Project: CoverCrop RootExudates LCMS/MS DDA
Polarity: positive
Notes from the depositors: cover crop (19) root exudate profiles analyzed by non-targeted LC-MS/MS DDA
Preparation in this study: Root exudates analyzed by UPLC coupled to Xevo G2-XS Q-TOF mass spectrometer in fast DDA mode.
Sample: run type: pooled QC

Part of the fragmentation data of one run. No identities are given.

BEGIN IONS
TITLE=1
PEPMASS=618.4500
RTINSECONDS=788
124.075 224
133.088 224
164.031 314
200.133 224
317.258 438
364.217 236
370.399 404
389.359 999
418.360 224
419.127 269
445.334 303
450.262 539
461.401 393
469.427 236
497.403 438
505.319 326
509.420 269
514.482 224
517.468 326
518.388 337
518.427 281
531.442 213
545.469 224
556.445 213
557.488 213
557.528 303
558.442 516
559.451 236
559.484 857
559.507 247
560.377 236
561.454 337
579.390 247
601.410 370
END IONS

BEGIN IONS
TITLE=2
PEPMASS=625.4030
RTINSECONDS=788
109.060 477
115.077 545
137.111 409
145.104 908
210.117 704
226.180 454
239.167 681
267.167 432
271.206 454
293.204 704
313.280 931
314.223 568
341.213 522
361.206 545
384.199 863
390.214 409
421.905 409
444.219 522
457.267 432
495.117 454
495.476 454
519.467 477
537.467 454
547.360 999
549.494 568
550.380 477
564.963 409
565.428 432
572.511 500
575.705 681
582.483 477
586.405 409
590.497 863
END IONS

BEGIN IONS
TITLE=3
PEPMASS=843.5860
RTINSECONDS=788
119.088 463
121.101 438
138.109 438
140.117 828
207.170 634
235.134 951
239.167 512
425.333 487
427.275 487
449.180 999
524.040 828
529.428 487
543.427 585
559.459 438
597.455 609
665.419 438
666.631 536
673.557 609
677.571 438
691.540 463
698.783 634
736.488 438
743.482 463
746.423 438
765.470 438
769.568 634
812.078 438
827.552 487
END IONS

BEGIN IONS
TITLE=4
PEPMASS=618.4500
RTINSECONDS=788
83.090 263
125.097 197
137.059 329
150.108 310
164.079 235
205.157 188
223.096 338
233.171 235
235.127 197
273.109 282
291.271 254
293.139 226
313.055 226
320.225 188
361.281 272
370.000 235
377.276 244
404.291 207
417.344 263
448.429 723
451.388 282
463.403 395
505.414 188
515.455 226
520.432 348
529.497 254
557.518 226
559.300 263
559.441 348
559.471 817
559.503 366
565.507 197
578.429 216
579.388 507
601.306 244
618.444 999
END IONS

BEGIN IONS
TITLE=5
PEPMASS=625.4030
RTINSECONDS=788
95.087 462
115.082 610
125.134 333
135.091 333
165.169 666
175.131 462
181.152 536
189.161 333
341.231 462
389.336 333
396.277 425
427.206 647
437.240 425
457.352 370
464.377 370
481.267 444
523.339 795
549.007 333
562.447 333
604.407 481
607.401 610
609.369 388
613.037 999
END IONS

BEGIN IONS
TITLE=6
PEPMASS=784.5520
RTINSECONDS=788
143.113 444
157.079 400
175.106 466
185.082 400
221.138 466
225.129 644
227.207 622
242.119 599
244.167 400
375.166 799
387.296 888
436.906 555
468.421 511
469.434 400
506.411 533
557.401 422
581.894 466
584.501 400
617.549 533
657.442 622
699.496 644
738.553 999
739.441 844
749.445 400
749.552 688
770.432 733
END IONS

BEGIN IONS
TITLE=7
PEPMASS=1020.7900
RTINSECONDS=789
115.952 55
117.060 55
125.053 70
173.159 125
174.154 70
175.138 73
231.195 125
289.235 137
347.285 52
403.275 70
407.297 145
441.280 58
541.398 67
568.473 67
601.368 79
603.415 87
687.527 58
783.573 55
817.560 61
821.753 55
867.538 58
934.945 61
1003.776 70
1004.758 64
1012.184 61
1013.280 52
1020.784 999
END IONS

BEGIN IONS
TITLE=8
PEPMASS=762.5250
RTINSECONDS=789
99.079 456
131.065 478
135.114 521
186.123 586
195.064 435
255.128 521
294.223 586
299.260 760
309.205 543
382.231 435
393.255 435
405.271 478
443.342 435
446.283 435
461.373 673
475.331 391
476.405 391
497.421 391
518.388 435
563.476 543
572.321 391
575.497 478
632.505 413
643.492 999
656.355 413
659.517 608
659.591 391
670.447 804
670.554 565
687.547 456
END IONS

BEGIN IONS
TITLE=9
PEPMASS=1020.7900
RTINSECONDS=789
97.101 58
173.145 52
173.155 87
231.200 52
289.236 55
311.145 52
370.108 52
470.230 72
603.415 58
691.524 113
715.517 58
835.664 67
925.398 102
946.697 61
954.763 67
970.466 52
984.565 52
1003.770 72
1020.778 999
END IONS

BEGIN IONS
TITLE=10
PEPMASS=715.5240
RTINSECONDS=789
101.062 88
164.015 119
270.151 92
277.256 123
295.191 132
303.265 92
307.158 110
353.133 88
363.253 92
369.274 88
373.362 84
399.320 88
402.266 88
406.327 84
426.964 84
437.236 92
445.311 88
462.332 128
487.413 194
493.411 84
516.227 114
536.506 999
536.534 141
543.407 110
554.513 515
554.545 154
575.445 119
575.493 88
575.513 119
577.470 92
597.528 92
616.500 88
625.516 110
629.517 123
642.513 88
680.605 119
END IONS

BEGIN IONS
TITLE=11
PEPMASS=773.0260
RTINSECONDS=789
69.072 28
82.953 26
113.100 35
117.089 21
213.118 16
215.172 22
221.084 22
263.089 16
337.011 16
357.207 16
359.209 31
391.202 16
431.262 16
464.333 17
518.272 45
519.255 21
519.791 16
533.582 19
586.231 19
602.486 21
626.696 18
636.502 19
678.590 16
691.494 33
699.544 22
708.470 19
715.461 16
729.384 35
756.631 23
773.023 999
END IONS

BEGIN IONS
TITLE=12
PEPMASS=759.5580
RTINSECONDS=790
59.048 221
117.101 171
131.066 128
133.090 627
163.153 128
184.084 150
197.139 128
222.092 235
265.065 150
273.109 143
276.190 150
301.149 150
309.118 135
350.266 171
388.173 135
406.324 157
420.216 171
433.327 171
447.437 135
465.405 164
487.420 427
517.433 135
543.604 150
557.484 214
613.519 185
618.615 171
629.501 171
637.339 235
670.799 235
697.468 157
699.558 164
701.525 135
701.548 335
719.423 135
741.546 185
759.556 999
END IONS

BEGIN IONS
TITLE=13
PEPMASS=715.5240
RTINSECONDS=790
159.142 445
191.080 881
261.146 198
262.154 999
263.239 188
263.271 257
269.184 416
282.286 277
291.176 297
301.073 237
309.258 188
383.018 247
383.379 188
447.228 237
447.269 198
447.290 237
467.352 426
514.443 208
536.491 198
536.507 208
547.305 198
569.505 297
587.494 208
611.982 198
612.498 336
621.995 336
627.395 198
639.556 336
655.554 198
656.535 307
669.491 228
669.550 257
674.307 228
697.578 208
698.490 257
698.556 396
END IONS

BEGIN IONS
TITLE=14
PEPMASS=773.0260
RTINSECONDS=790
100.033 16
116.078 13
176.135 11
184.073 15
193.088 17
195.067 19
235.147 12
245.063 13
289.218 16
291.159 12
321.130 12
327.336 14
405.949 14
419.317 12
438.346 16
534.413 23
545.284 12
559.420 26
566.458 12
599.463 12
601.454 12
604.685 14
606.389 13
631.526 16
634.536 31
647.388 12
699.540 12
714.451 12
728.476 12
735.482 15
737.486 32
737.729 12
754.571 13
755.616 13
755.684 20
773.027 999
END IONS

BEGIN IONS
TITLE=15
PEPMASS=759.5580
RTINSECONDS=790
83.050 86
101.062 142
139.136 86
151.146 86
175.136 220
183.100 86
184.069 82
233.170 220
251.192 108
255.162 134
262.186 86
283.233 90
291.154 116
293.097 82
317.960 108
324.953 82
331.253 82
383.285 103
389.181 86
390.304 99
394.203 82
445.427 138
489.374 82
519.918 95
596.265 95
629.468 190
657.531 168
662.546 95
678.970 86
686.503 103
697.491 194
699.546 108
713.554 99
713.823 215
719.465 103
759.566 999
END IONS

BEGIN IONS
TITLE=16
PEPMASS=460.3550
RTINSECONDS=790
109.108 393
110.003 410
153.127 482
179.114 999
187.144 357
213.246 446
221.117 428
265.110 321
274.092 375
274.111 500
305.292 339
314.129 375
317.295 393
325.274 482
351.065 928
377.335 321
386.227 839
397.344 321
415.257 321
419.286 321
441.312 553
END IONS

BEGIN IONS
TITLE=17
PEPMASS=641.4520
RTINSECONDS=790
111.077 449
118.096 500
133.087 449
155.103 500
231.137 599
233.170 500
235.153 449
304.240 449
311.302 599
312.029 824
322.278 974
328.192 474
341.141 474
386.209 749
387.267 649
393.375 824
425.355 474
475.301 474
501.474 474
505.312 549
516.226 599
553.460 674
553.477 449
564.472 999
581.441 599
582.471 649
584.972 500
598.237 500
606.367 449
624.460 449
625.390 449
END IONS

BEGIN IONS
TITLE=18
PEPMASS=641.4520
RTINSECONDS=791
121.029 103
133.081 135
133.104 119
135.084 151
148.118 97
161.102 195
169.090 265
249.262 108
255.232 114
293.991 124
354.294 97
381.122 151
382.389 97
383.128 108
461.269 97
495.364 97
502.322 124
513.520 97
523.491 200
542.322 141
543.414 103
553.325 173
557.347 298
558.975 130
589.466 114
601.010 103
623.468 97
624.336 119
625.539 335
641.453 999
END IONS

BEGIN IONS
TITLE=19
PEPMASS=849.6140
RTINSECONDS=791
123.041 377
133.085 344
183.060 377
196.103 344
233.182 311
253.122 328
253.292 393
311.187 344
342.324 328
372.117 622
437.286 573
459.381 295
529.306 999
545.509 557
547.426 295
548.460 540
558.418 328
560.464 409
601.365 344
674.561 328
677.453 328
789.567 459
793.384 393
815.441 426
815.641 344
END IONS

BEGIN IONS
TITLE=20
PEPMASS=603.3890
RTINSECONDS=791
113.131 245
123.080 571
151.155 204
153.091 204
164.087 337
173.020 214
192.150 204
197.076 204
205.046 255
247.021 337
298.127 214
347.129 204
372.917 234
383.155 357
391.354 255
433.371 204
444.185 255
448.315 347
448.384 234
475.350 234
501.460 204
504.413 204
515.443 337
516.464 255
517.409 337
521.464 245
525.452 214
541.506 999
543.443 550
544.430 234
545.423 204
545.470 245
547.329 265
558.430 251
582.379 337
582.406 591
END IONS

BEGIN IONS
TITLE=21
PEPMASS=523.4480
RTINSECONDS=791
71.084 363
81.077 954
95.083 363
109.109 878
121.100 379
123.118 318
124.127 318
127.116 288
137.138 318
159.117 303
167.129 530
182.232 379
195.170 303
209.146 333
215.074 424
225.012 303
247.150 681
263.291 787
290.095 318
323.324 439
333.308 999
338.338 363
371.345 303
375.320 303
393.373 469
420.294 318
437.145 348
441.266 999
449.307 424
459.428 515
461.443 560
479.286 303
483.281 394
483.323 318
487.417 363
505.278 379
END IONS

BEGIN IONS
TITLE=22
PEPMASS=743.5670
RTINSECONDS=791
99.050 145
99.082 129
124.124 73
141.094 73
169.156 101
176.135 81
193.200 97
208.137 109
277.129 89
313.279 165
335.010 77
392.325 101
396.202 73
445.410 81
454.347 81
461.384 81
470.252 145
548.477 133
603.427 85
603.539 198
643.461 93
643.522 117
655.474 81
655.551 73
675.484 105
676.353 81
683.549 73
684.533 202
699.503 73
700.457 77
703.386 93
703.449 173
715.462 89
716.445 161
741.670 77
743.575 999
END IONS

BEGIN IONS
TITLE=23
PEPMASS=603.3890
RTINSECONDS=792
109.095 406
109.101 555
123.109 390
153.058 474
159.828 423
181.084 372
205.087 711
325.206 390
331.832 406
333.247 610
347.735 423
361.311 559
361.346 457
388.084 627
403.333 440
408.301 610
449.271 356
455.961 440
459.386 356
460.358 660
462.387 559
475.405 728
476.238 508
483.380 711
489.388 678
493.278 542
509.333 390
516.445 372
540.460 559
544.492 356
544.602 881
557.480 999
585.494 932
586.507 423
END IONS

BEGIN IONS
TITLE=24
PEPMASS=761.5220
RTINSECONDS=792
81.026 516
110.107 433
117.090 466
131.065 333
131.075 949
157.099 716
157.129 400
164.094 466
175.134 599
186.118 350
235.048 350
235.172 999
248.148 333
265.100 350
267.124 533
280.178 366
295.201 350
347.260 350
377.281 400
392.258 666
429.326 749
464.421 466
471.422 450
472.258 350
472.390 333
472.441 366
483.353 433
501.294 383
577.450 350
589.484 782
598.969 416
603.305 566
678.424 400
703.593 749
725.480 400
743.547 649
END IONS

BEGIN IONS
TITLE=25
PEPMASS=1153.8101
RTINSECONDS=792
403.227 73
523.331 55
551.414 104
571.965 55
603.934 82
734.591 85
772.303 64
842.728 131
986.512 85
1153.813 999
END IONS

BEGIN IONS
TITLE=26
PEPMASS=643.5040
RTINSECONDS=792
109.101 689
111.120 620
136.120 758
169.029 620
177.122 793
199.149 861
205.092 930
207.062 758
223.094 724
251.129 793
265.175 827
293.147 620
400.851 689
441.250 758
459.277 689
472.393 654
517.117 999
528.596 689
539.382 689
558.404 620
559.401 930
571.482 793
575.454 620
582.517 827
583.472 620
599.346 654
603.432 620
616.005 930
END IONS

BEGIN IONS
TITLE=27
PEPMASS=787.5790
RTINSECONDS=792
109.104 461
145.084 487
169.086 461
184.080 564
206.199 589
264.131 640
268.151 461
271.075 999
284.259 513
363.214 640
390.300 615
407.291 461
416.043 487
428.171 538
473.405 615
485.363 871
490.383 513
499.132 769
501.462 615
503.464 769
532.290 461
545.497 589
600.497 461
625.188 615
657.450 513
689.484 769
726.490 564
728.589 538
743.445 513
743.586 461
769.522 513
769.551 461
770.551 513
END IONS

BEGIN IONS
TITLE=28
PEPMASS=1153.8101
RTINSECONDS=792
147.045 476
195.139 571
251.155 452
714.468 571
743.033 571
808.657 476
960.156 737
1070.064 476
1106.999 523
1110.377 428
1119.741 428
1134.297 571
1136.643 999
1137.662 476
1138.065 476
END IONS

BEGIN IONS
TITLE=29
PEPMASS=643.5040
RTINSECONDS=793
89.061 328
109.103 360
109.108 409
112.120 393
121.103 851
151.072 311
151.152 360
171.055 295
195.147 655
200.149 328
207.105 311
265.164 295
279.130 360
283.151 377
324.998 295
350.743 409
378.302 442
402.268 442
404.743 344
410.999 295
459.289 344
471.390 295
484.430 344
527.410 458
529.454 344
555.516 999
559.292 541
571.604 360
582.534 328
583.465 541
602.443 393
607.530 295
608.569 328
625.561 295
626.445 295
END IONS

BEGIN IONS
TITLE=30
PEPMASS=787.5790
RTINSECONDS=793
137.058 202
157.087 224
241.169 213
246.892 269
263.169 550
320.874 269
331.225 224
389.199 359
389.348 999
415.336 247
451.259 314
516.225 224
520.458 269
529.470 685
544.403 236
564.388 236
568.336 370
603.482 370
623.503 247
627.544 314
669.529 303
670.363 247
671.527 292
733.638 269
742.733 258
744.559 236
748.407 348
769.482 460
770.592 213
770.635 269
771.636 236
END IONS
